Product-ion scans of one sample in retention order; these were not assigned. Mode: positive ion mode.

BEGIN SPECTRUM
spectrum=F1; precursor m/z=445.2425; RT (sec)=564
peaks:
107.965 0.098
136.049 0.065
163.125 0.051
165.092 0.065
175.121 0.069
179.132 0.051
181.946 0.067
275.112 0.049
277.022 0.065
279.240 0.098
337.281 0.049
347.046 0.071
383.018 0.058
390.697 0.049
399.228 0.109
439.325 0.054
443.159 0.056
443.203 0.049
443.294 0.217
443.335 0.799
443.408 0.078
445.242 1.000
END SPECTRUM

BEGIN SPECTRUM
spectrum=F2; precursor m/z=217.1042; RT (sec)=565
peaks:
97.101 0.046
134.064 0.048
217.103 1.000
END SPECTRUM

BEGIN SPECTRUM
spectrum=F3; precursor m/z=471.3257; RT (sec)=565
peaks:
90.976 0.026
119.085 0.038
124.092 0.053
171.138 0.042
181.953 0.051
194.059 0.038
213.995 0.032
225.082 0.054
233.150 0.026
248.086 0.043
250.071 0.037
284.822 0.059
298.014 0.042
312.129 0.030
360.028 0.030
424.327 0.035
452.364 0.042
468.351 0.026
468.560 0.062
471.331 1.000
END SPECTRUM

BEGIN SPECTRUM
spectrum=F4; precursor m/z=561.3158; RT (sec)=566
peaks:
101.065 0.049
177.163 0.036
186.127 0.034
255.234 0.038
281.297 0.119
282.277 0.832
283.275 0.067
299.301 0.203
309.327 0.114
310.311 1.000
321.314 0.044
327.337 0.089
339.060 0.035
459.889 0.039
465.908 0.045
515.309 0.044
535.304 0.039
549.329 0.035
557.305 0.041
559.159 0.061
559.381 0.628
559.522 0.397
END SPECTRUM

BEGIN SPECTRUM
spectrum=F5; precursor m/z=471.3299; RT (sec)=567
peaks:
133.087 0.045
137.126 0.049
139.044 0.067
146.113 0.079
301.071 0.058
303.853 0.092
425.282 0.052
427.199 0.047
435.788 0.038
441.703 0.038
468.330 0.052
468.760 0.049
471.329 1.000
END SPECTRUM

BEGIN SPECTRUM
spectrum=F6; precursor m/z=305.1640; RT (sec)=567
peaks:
87.043 0.675
88.075 0.575
113.058 0.700
115.109 0.575
117.066 0.675
138.094 0.850
149.099 0.975
157.107 0.825
164.065 0.675
205.104 0.950
212.236 0.875
234.160 1.000
259.058 0.525
284.011 0.725
288.149 0.675
303.066 0.800
303.139 0.775
303.212 0.825
END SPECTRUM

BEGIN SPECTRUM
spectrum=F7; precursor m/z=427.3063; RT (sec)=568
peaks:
86.099 0.069
90.973 0.143
113.057 0.046
117.091 0.114
175.132 0.054
176.075 0.056
303.234 0.044
317.200 0.044
323.215 0.046
336.209 0.033
342.758 0.048
394.246 0.050
411.319 0.048
425.221 0.062
425.277 0.058
425.377 0.083
427.304 1.000
END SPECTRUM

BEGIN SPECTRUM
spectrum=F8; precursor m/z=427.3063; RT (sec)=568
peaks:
83.046 0.037
90.975 0.034
167.071 0.037
205.085 0.026
208.892 0.026
226.871 0.034
242.281 0.030
255.112 0.030
284.800 0.041
313.146 0.037
381.311 0.023
397.467 0.040
409.378 0.029
424.320 0.029
425.291 0.050
425.333 0.033
427.305 1.000
END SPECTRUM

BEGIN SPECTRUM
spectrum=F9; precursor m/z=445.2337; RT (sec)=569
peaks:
140.071 0.070
175.138 0.049
190.947 0.038
196.974 0.063
243.141 0.049
277.916 0.052
289.180 0.031
342.202 0.040
355.238 0.041
387.196 0.034
399.234 0.121
401.195 0.031
429.084 0.040
443.300 0.240
443.334 0.295
445.239 1.000
END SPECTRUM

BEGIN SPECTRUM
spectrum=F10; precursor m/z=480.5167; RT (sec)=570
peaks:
82.952 0.060
87.044 0.064
123.082 0.043
129.060 0.055
162.055 0.050
175.107 0.053
226.218 0.062
256.266 0.231
303.301 0.045
309.828 0.076
313.142 0.067
403.244 0.050
451.211 0.043
477.297 0.064
480.521 1.000
END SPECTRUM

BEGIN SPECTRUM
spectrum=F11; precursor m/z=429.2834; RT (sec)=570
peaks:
80.953 0.075
103.073 0.057
123.124 0.111
139.042 0.093
165.092 0.063
179.004 0.052
190.895 0.038
215.032 0.057
229.043 0.045
261.076 0.043
313.156 0.038
319.296 0.054
354.896 0.043
368.991 0.063
381.263 0.072
387.289 0.045
393.277 0.050
398.179 0.045
408.375 0.079
427.264 0.131
427.304 1.000
429.289 0.412
END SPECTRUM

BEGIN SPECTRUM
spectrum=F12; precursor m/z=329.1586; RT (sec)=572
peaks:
165.120 0.389
177.113 0.778
246.144 0.500
250.994 0.426
256.813 0.574
260.145 0.481
283.161 1.000
284.160 0.537
284.819 0.389
286.992 0.389
327.205 0.555
END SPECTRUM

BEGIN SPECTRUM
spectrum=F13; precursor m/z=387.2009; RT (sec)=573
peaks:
80.946 0.044
105.071 0.039
136.040 0.043
147.077 0.027
152.999 0.041
171.119 0.035
173.060 0.031
220.922 0.041
225.040 0.049
252.874 0.044
263.924 0.035
266.102 0.031
283.147 0.044
323.827 0.039
339.341 0.043
341.196 0.030
342.193 0.030
350.372 0.039
371.222 0.072
385.256 0.337
385.302 0.106
387.199 1.000
END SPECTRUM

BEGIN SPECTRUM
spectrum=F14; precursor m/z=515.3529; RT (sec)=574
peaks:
89.060 0.037
121.093 0.063
156.989 0.042
171.135 0.040
175.952 0.045
181.941 0.054
190.899 0.067
223.058 0.040
256.268 0.058
282.989 0.039
283.238 0.046
283.267 0.103
285.247 0.072
290.822 0.055
308.837 0.043
409.196 0.055
445.157 0.043
469.322 0.063
512.496 0.198
513.324 0.037
513.400 0.046
515.356 1.000
END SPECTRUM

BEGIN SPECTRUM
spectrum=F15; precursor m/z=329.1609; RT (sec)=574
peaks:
97.062 0.067
147.044 0.052
166.121 0.049
179.117 0.089
208.208 0.057
267.229 0.074
271.112 0.062
284.247 0.067
312.214 0.062
312.319 0.054
327.178 0.131
327.213 0.062
327.268 0.054
327.385 0.069
329.156 1.000
END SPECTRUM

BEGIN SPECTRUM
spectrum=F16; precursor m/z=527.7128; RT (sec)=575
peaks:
167.048 0.071
185.189 0.065
190.902 1.000
191.903 0.087
200.119 0.099
208.912 0.077
243.851 0.071
271.128 0.081
272.126 0.077
357.148 0.108
385.291 0.084
439.301 0.077
454.754 0.062
464.988 0.077
507.138 0.087
507.413 0.071
508.418 0.108
524.322 0.065
525.233 0.062
525.294 0.220
525.372 0.062
525.422 0.121
END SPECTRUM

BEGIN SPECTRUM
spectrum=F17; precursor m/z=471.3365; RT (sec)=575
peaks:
80.949 0.046
97.102 0.046
169.103 0.048
219.178 0.050
240.966 0.046
245.132 0.059
251.153 0.050
263.054 0.043
306.820 0.065
345.900 0.059
360.326 0.050
363.171 0.052
391.970 0.043
423.336 0.048
429.937 0.039
435.028 0.037
453.305 0.043
469.261 0.076
469.336 0.069
469.444 0.050
469.817 0.039
471.330 1.000
END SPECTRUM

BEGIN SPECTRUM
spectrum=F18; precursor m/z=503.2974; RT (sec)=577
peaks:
82.074 0.380
87.052 0.578
99.078 0.225
163.100 0.451
165.927 0.268
166.084 0.437
175.144 0.549
184.890 0.352
207.100 0.366
333.834 0.352
337.245 0.423
387.043 0.338
409.093 0.268
438.211 0.549
443.288 0.310
446.318 0.282
457.272 1.000
461.014 0.296
463.193 0.493
501.298 0.338
501.341 0.845
501.378 0.888
END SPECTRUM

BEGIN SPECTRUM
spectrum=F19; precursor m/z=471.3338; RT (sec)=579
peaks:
102.060 0.042
138.054 0.042
172.905 0.047
178.922 0.037
259.016 0.048
273.245 0.037
276.998 0.051
280.056 0.050
286.817 0.028
311.173 0.038
379.283 0.037
425.301 0.025
429.354 0.025
438.185 0.054
469.160 0.073
469.239 0.050
469.310 0.070
469.365 0.040
471.335 1.000
END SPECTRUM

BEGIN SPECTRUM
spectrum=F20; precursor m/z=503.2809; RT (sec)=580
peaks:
87.058 0.087
119.007 0.076
119.087 0.069
157.026 0.102
165.060 0.065
170.081 0.054
205.156 0.061
222.215 0.052
322.264 0.041
329.759 0.043
333.089 0.039
333.163 0.065
343.160 0.045
352.167 0.071
372.793 0.069
383.218 0.045
399.238 0.061
457.271 0.134
500.950 0.052
501.338 0.160
501.375 0.069
503.283 1.000
END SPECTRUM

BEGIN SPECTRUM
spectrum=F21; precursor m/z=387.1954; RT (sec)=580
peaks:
95.087 0.046
168.075 0.073
243.125 0.038
252.875 0.053
297.180 0.059
341.196 0.123
342.194 0.048
344.993 0.036
368.118 0.040
371.195 0.051
382.264 0.036
384.328 0.044
385.146 0.067
385.253 0.321
385.294 0.075
387.199 1.000
END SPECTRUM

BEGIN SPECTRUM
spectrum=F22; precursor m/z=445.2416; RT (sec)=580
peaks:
95.088 0.031
144.091 0.023
183.053 0.029
184.894 0.048
191.145 0.023
227.075 0.066
249.134 0.031
277.063 0.021
307.128 0.056
318.994 0.030
341.190 0.065
358.914 0.025
373.089 0.031
399.221 0.025
400.238 0.052
442.731 0.035
443.187 0.063
443.300 0.184
443.331 0.291
445.240 1.000
END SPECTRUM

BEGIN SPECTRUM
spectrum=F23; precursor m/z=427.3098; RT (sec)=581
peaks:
90.975 0.156
118.086 0.067
175.084 0.040
258.884 0.091
319.215 0.035
354.343 0.033
379.313 0.035
395.228 0.031
409.315 0.067
423.760 0.039
425.301 0.085
425.379 0.042
427.303 1.000
END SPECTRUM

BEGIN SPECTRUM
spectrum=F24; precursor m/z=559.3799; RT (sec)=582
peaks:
87.044 0.139
124.088 0.067
183.062 0.056
185.035 0.074
203.128 0.104
207.025 0.077
261.159 0.065
266.291 0.060
277.226 0.065
299.136 0.074
397.241 0.086
469.316 0.084
515.330 0.248
526.920 0.058
536.366 0.077
556.557 0.137
556.757 0.077
557.395 0.137
557.481 0.063
557.535 0.084
557.824 0.084
559.379 1.000
END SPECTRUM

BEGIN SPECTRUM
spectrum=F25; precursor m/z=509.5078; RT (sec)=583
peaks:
95.084 0.059
99.118 0.095
133.064 0.062
181.950 0.070
226.216 0.078
227.219 0.060
243.239 0.059
253.263 0.154
254.247 1.000
255.252 0.079
256.260 0.094
268.304 0.056
271.275 0.075
282.281 0.449
283.283 0.097
299.303 0.103
300.313 0.089
310.326 0.073
506.343 0.078
507.238 0.059
507.316 0.081
509.511 0.868
END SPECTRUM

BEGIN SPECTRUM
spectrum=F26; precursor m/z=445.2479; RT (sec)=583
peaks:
80.947 0.058
144.101 0.037
183.100 0.048
191.177 0.039
191.905 0.052
233.082 0.030
277.075 0.030
278.914 0.030
300.069 0.049
307.191 0.037
342.772 0.038
359.316 0.042
374.384 0.033
379.030 0.032
399.208 0.051
399.235 0.056
401.231 0.034
442.381 0.038
443.185 0.059
443.335 0.367
443.744 0.030
445.242 1.000
END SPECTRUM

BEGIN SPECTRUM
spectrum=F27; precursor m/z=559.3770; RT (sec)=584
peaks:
87.043 0.057
106.090 0.044
115.076 0.054
136.061 0.040
159.121 0.039
200.025 0.042
203.126 0.071
205.009 0.039
245.038 0.046
261.181 0.053
333.004 0.043
342.775 0.036
343.769 0.038
344.884 0.049
358.073 0.043
415.213 0.039
457.294 0.074
516.342 0.056
537.368 0.058
556.520 0.086
557.384 0.060
559.380 1.000
END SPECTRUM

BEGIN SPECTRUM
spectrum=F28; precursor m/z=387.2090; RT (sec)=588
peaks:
226.944 0.233
233.193 0.116
283.899 0.128
284.809 0.140
321.140 0.093
339.352 0.163
341.189 0.959
385.178 0.198
385.261 1.000
END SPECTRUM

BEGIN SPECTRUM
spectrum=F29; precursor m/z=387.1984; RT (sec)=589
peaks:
129.072 0.048
168.057 0.045
188.904 0.043
219.031 0.052
221.135 0.027
222.979 0.040
229.092 0.042
251.198 0.029
254.985 0.035
277.900 0.027
282.003 0.043
283.149 0.040
304.840 0.039
310.274 0.040
327.181 0.027
337.281 0.026
341.186 0.122
342.197 0.042
344.996 0.029
385.253 0.380
385.289 0.251
387.199 1.000
END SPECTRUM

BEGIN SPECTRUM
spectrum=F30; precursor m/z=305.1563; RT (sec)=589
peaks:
80.947 0.041
113.059 0.045
120.971 0.060
123.086 0.047
138.902 0.041
171.018 0.036
176.073 0.077
179.084 0.068
185.888 0.041
194.053 0.047
229.072 0.060
242.067 0.049
245.120 0.056
302.224 0.055
303.150 0.098
303.191 0.034
303.309 0.043
305.155 1.000
END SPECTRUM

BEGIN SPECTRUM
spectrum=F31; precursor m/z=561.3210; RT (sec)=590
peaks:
226.946 0.049
227.048 0.045
258.182 0.077
281.295 0.049
282.278 0.382
299.304 0.046
309.330 0.076
310.309 0.366
311.310 0.093
325.219 0.043
327.339 0.056
342.980 0.043
391.171 0.053
426.352 0.048
501.226 0.062
515.311 0.226
558.388 0.046
558.505 0.066
559.284 0.049
559.382 1.000
559.516 0.630
561.328 0.957
END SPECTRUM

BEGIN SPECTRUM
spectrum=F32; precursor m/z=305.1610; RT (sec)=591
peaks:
125.920 0.114
138.906 0.047
166.056 0.037
189.013 0.035
194.116 0.042
212.237 0.060
244.182 0.053
303.120 0.032
305.159 1.000
END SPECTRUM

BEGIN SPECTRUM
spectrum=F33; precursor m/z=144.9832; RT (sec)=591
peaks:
98.061 0.038
103.954 0.063
121.966 1.000
122.969 0.152
131.962 0.536
144.981 0.675
END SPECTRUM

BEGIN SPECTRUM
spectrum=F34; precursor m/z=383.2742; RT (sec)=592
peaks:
86.102 0.078
87.042 0.197
149.131 0.101
171.076 0.092
203.112 0.081
216.918 0.130
229.019 0.064
241.157 0.055
281.096 0.058
302.922 0.072
339.178 0.095
340.226 0.046
341.092 0.078
345.235 0.078
365.297 0.087
380.415 0.058
381.191 0.162
381.265 0.075
381.322 0.133
381.391 0.046
383.277 1.000
END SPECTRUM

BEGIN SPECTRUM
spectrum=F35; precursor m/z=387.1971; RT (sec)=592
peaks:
80.949 0.159
123.920 0.072
184.890 0.039
217.092 0.087
284.782 0.041
285.168 0.052
326.273 0.035
339.347 0.050
341.190 0.230
347.136 0.048
350.349 0.046
369.227 0.062
385.099 0.054
385.221 0.077
385.256 0.603
387.195 1.000
END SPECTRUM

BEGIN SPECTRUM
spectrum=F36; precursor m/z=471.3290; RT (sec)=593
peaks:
80.950 0.061
86.099 0.061
119.093 0.080
168.983 0.051
216.917 0.055
233.241 0.042
257.179 0.044
293.247 0.059
320.859 0.053
327.077 0.036
345.244 0.036
356.895 0.034
364.989 0.065
409.292 0.072
427.297 0.046
468.544 0.048
469.198 0.082
469.306 0.078
469.349 0.050
469.388 0.059
471.329 1.000
END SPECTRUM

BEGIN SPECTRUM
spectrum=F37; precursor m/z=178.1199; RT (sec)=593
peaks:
119.046 0.136
150.122 0.110
178.122 1.000
END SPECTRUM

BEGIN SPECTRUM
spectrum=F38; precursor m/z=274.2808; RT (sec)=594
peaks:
80.951 0.637
102.052 0.939
107.967 0.970
150.117 0.819
153.092 1.000
153.122 0.909
226.133 0.848
254.242 0.485
272.287 0.819
END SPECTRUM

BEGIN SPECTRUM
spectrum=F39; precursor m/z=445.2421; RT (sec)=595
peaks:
80.944 0.050
82.940 0.041
85.103 0.056
89.063 0.080
161.022 0.044
217.801 0.037
275.125 0.054
304.975 0.039
311.294 0.050
325.885 0.035
341.198 0.102
353.217 0.044
355.965 0.063
387.165 0.061
399.204 0.052
399.237 0.135
400.243 0.113
443.008 0.050
443.211 0.033
443.296 0.144
443.338 0.313
445.242 1.000
END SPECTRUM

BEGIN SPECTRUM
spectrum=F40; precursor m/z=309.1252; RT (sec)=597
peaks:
82.945 1.000
138.905 0.462
140.069 0.385
140.896 0.246
142.899 0.277
155.088 0.462
156.076 0.369
207.100 0.262
217.108 0.385
250.948 0.308
266.280 0.431
268.299 0.785
307.168 0.369
END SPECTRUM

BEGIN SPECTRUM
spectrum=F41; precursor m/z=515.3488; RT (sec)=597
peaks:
95.090 0.073
133.079 0.064
164.961 0.062
181.948 0.084
228.232 0.073
243.176 0.062
284.265 0.055
304.977 0.048
371.274 0.048
411.267 0.046
425.385 0.053
446.265 0.068
446.988 0.077
470.315 0.070
512.057 0.059
512.375 0.123
512.495 0.097
513.316 0.051
513.375 0.081
513.422 0.093
513.504 0.068
515.356 1.000
END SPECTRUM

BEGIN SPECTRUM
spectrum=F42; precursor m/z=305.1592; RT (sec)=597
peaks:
113.056 0.262
174.901 0.475
222.974 0.525
228.133 0.492
234.971 0.295
303.136 1.000
END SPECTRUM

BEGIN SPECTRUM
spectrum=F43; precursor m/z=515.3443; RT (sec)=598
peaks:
74.904 0.199
106.974 0.167
113.137 0.204
116.990 0.210
178.021 0.140
191.900 0.172
214.251 0.231
216.934 0.161
218.917 0.161
226.960 0.210
256.260 0.495
283.265 0.597
365.121 0.140
387.219 0.151
398.991 0.204
469.364 0.161
512.322 0.156
512.396 0.161
512.508 1.000
513.340 0.204
513.492 0.296
513.512 0.333
END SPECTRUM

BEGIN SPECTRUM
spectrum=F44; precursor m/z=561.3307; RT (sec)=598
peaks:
107.969 0.047
158.968 0.072
175.030 0.063
190.901 0.093
198.015 0.054
207.120 0.059
218.169 0.052
226.951 0.104
281.307 0.072
282.281 0.208
300.886 0.048
310.314 0.203
327.333 0.052
385.234 0.059
443.316 0.052
457.273 0.056
515.315 0.061
518.260 0.052
558.487 0.056
559.382 1.000
559.516 0.770
561.330 0.905
END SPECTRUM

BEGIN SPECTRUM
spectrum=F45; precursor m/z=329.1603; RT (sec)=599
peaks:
83.086 0.075
89.059 0.072
90.056 0.107
90.979 0.113
133.088 0.066
158.957 0.075
182.891 0.097
191.908 0.066
204.061 0.116
225.110 0.100
234.973 0.072
239.142 0.066
283.156 0.081
284.283 0.066
285.260 0.094
286.311 0.113
286.993 0.075
310.313 0.122
314.197 0.091
327.207 0.100
327.386 0.088
329.158 1.000
END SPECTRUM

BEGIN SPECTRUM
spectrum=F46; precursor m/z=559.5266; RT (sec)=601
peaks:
80.957 0.053
87.044 0.064
90.977 0.073
133.074 0.035
140.041 0.042
154.008 0.042
157.121 0.035
222.973 0.036
232.123 0.054
243.217 0.038
251.177 0.045
275.958 0.041
306.988 0.053
393.873 0.042
394.207 0.045
420.997 0.043
495.405 0.041
515.311 0.108
556.373 0.085
557.379 0.089
557.489 0.041
559.519 1.000
END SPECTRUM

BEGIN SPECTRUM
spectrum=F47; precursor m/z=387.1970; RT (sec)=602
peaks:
80.948 0.045
89.056 0.050
159.016 0.044
200.980 0.048
216.923 0.029
249.931 0.038
273.165 0.041
283.146 0.035
316.978 0.034
319.841 0.044
327.076 0.035
329.998 0.031
332.209 0.041
339.720 0.032
341.085 0.044
341.195 0.057
342.186 0.041
384.967 0.037
385.182 0.038
385.258 0.167
385.290 0.172
387.201 1.000
END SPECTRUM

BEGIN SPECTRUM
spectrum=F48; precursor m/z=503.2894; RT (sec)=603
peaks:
80.950 0.042
83.052 0.050
160.100 0.040
200.103 0.054
272.160 0.043
322.149 0.042
322.930 0.037
333.004 0.046
338.888 0.039
360.321 0.033
375.156 0.049
400.217 0.043
415.224 0.037
423.009 0.034
437.191 0.052
437.240 0.036
455.288 0.043
455.333 0.039
457.276 0.195
501.343 0.195
501.504 0.046
503.287 1.000
END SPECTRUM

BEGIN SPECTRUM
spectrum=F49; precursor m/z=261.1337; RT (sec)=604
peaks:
90.976 0.053
161.095 0.034
203.088 0.024
204.059 0.024
210.881 0.023
220.170 0.035
234.081 0.038
259.122 0.031
261.131 1.000
END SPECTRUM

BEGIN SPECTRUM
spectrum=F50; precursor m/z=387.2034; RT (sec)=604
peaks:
82.946 0.069
216.923 0.029
218.046 0.028
221.131 0.028
237.123 0.022
283.150 0.058
283.170 0.043
318.993 0.058
339.344 0.027
341.197 0.143
383.221 0.024
385.176 0.020
385.260 0.199
385.299 0.092
387.198 1.000
END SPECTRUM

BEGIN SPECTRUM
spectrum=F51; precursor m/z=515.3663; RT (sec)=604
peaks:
256.261 1.000
265.025 0.361
288.021 0.344
302.067 0.524
304.983 0.295
306.821 0.377
353.232 0.410
374.301 0.295
381.165 0.574
427.268 0.459
455.015 0.524
469.327 0.295
471.804 0.295
512.273 0.410
512.494 0.934
513.347 0.623
513.384 0.377
513.473 0.328
END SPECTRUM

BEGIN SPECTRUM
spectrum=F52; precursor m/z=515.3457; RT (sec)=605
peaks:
123.118 0.377
142.938 0.304
173.079 0.609
175.956 0.319
179.002 0.333
256.256 0.348
257.232 0.464
257.261 0.377
267.168 0.449
275.807 0.290
276.279 0.420
283.262 1.000
284.259 0.348
446.981 0.377
468.359 0.290
469.243 0.319
469.315 0.580
495.835 0.304
512.513 1.000
512.988 0.377
513.349 0.565
513.498 0.435
END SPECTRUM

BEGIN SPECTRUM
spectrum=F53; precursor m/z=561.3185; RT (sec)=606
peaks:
138.076 0.046
158.966 0.053
222.977 0.040
223.979 0.041
281.134 0.041
281.298 0.063
282.279 0.189
291.183 0.069
299.308 0.049
310.307 0.073
327.333 0.064
391.215 0.050
456.994 0.050
457.288 0.063
515.308 0.099
524.068 0.040
559.122 0.101
559.262 0.057
559.381 0.956
559.443 0.077
559.518 0.584
561.325 1.000
END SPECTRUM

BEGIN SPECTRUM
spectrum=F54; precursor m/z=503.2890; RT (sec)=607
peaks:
80.948 0.100
207.073 0.042
233.074 0.037
263.171 0.045
303.136 0.038
310.984 0.053
321.022 0.033
337.018 0.032
352.867 0.055
399.243 0.060
411.243 0.035
437.188 0.053
449.798 0.042
457.253 0.037
457.284 0.118
462.994 0.051
465.013 0.075
500.403 0.038
501.205 0.086
501.329 0.053
501.377 0.053
503.282 1.000
END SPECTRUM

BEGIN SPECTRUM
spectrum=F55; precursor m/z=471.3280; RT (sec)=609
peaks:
139.075 0.042
210.885 0.037
236.058 0.059
242.919 0.049
272.051 0.054
275.029 0.055
300.799 0.032
332.944 0.037
340.979 0.032
363.788 0.037
386.976 0.054
411.112 0.037
428.977 0.047
452.361 0.039
460.988 0.037
468.311 0.049
469.149 0.062
469.206 0.047
469.255 0.034
469.293 0.034
469.347 0.059
471.328 1.000
END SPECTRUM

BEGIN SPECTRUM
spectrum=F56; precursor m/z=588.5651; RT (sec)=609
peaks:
81.031 0.960
90.980 0.500
123.041 0.520
126.093 0.500
135.121 0.540
173.078 0.640
174.029 0.620
288.077 0.960
397.029 0.660
417.301 0.560
419.007 0.560
458.296 1.000
460.691 0.680
516.477 0.540
519.253 0.580
521.197 0.760
526.995 0.520
528.352 0.600
533.381 0.660
543.364 0.880
546.995 0.860
585.458 0.680
END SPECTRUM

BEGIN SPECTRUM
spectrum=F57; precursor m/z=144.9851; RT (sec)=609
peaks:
121.966 1.000
122.977 0.033
123.964 0.043
131.962 0.176
END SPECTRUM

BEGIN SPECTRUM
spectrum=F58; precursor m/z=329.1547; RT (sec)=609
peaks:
90.975 0.061
104.021 0.078
124.072 0.073
127.048 0.047
141.073 0.049
158.966 0.129
195.103 0.099
206.129 0.064
207.124 0.068
243.211 0.064
246.864 0.054
261.128 0.061
268.297 0.045
283.105 0.054
283.153 0.047
286.174 0.064
286.970 0.160
310.308 0.096
327.213 0.160
327.249 0.056
327.385 0.106
329.156 1.000
END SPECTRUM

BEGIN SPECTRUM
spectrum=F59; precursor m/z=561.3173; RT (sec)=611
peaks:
88.046 0.030
226.951 0.031
229.051 0.044
237.082 0.045
255.122 0.069
281.285 0.036
282.282 0.137
293.171 0.041
302.921 0.031
310.308 0.104
318.195 0.038
350.881 0.034
357.015 0.034
457.277 0.069
507.319 0.029
515.321 0.109
516.331 0.034
552.648 0.040
559.324 0.041
559.380 0.683
559.518 0.474
561.326 1.000
END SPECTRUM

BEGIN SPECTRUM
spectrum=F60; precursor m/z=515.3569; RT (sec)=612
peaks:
181.944 0.036
262.992 0.027
274.288 0.060
283.271 0.055
286.992 0.057
289.133 0.043
319.262 0.034
359.220 0.036
378.978 0.036
398.966 0.067
451.003 0.041
469.305 0.033
470.312 0.040
490.815 0.036
512.388 0.031
512.494 0.060
513.335 0.089
513.377 0.033
513.511 0.076
515.358 1.000
END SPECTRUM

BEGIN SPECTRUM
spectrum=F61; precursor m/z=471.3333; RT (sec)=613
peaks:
91.073 0.047
135.971 0.040
140.067 0.067
172.944 0.055
193.075 0.051
234.895 0.036
300.965 0.053
335.208 0.042
336.995 0.036
354.161 0.033
404.966 0.047
406.130 0.036
417.235 0.036
425.319 0.062
427.257 0.038
453.354 0.042
468.195 0.051
468.373 0.051
469.168 0.036
469.201 0.046
469.391 0.035
471.331 1.000
END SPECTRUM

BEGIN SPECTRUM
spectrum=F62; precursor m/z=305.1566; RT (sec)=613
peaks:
131.069 0.048
177.091 0.066
206.027 0.039
222.976 0.034
239.029 0.032
272.999 0.067
276.001 0.032
303.140 0.151
303.178 0.041
305.157 1.000
END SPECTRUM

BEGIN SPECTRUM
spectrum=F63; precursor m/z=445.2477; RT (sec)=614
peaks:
158.966 0.037
168.073 0.045
184.887 0.028
184.980 0.035
190.903 0.031
191.094 0.027
222.974 0.034
226.958 0.027
260.133 0.049
262.142 0.031
297.976 0.068
333.316 0.052
342.182 0.042
370.217 0.034
383.283 0.030
390.816 0.052
398.434 0.055
399.230 0.061
420.056 0.032
443.297 0.288
443.331 0.162
445.242 1.000
END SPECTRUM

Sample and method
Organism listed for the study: Homo sapiens
Instrument: maXis
Study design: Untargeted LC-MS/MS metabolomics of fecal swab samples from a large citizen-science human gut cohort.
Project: AmericanGut3K dataset
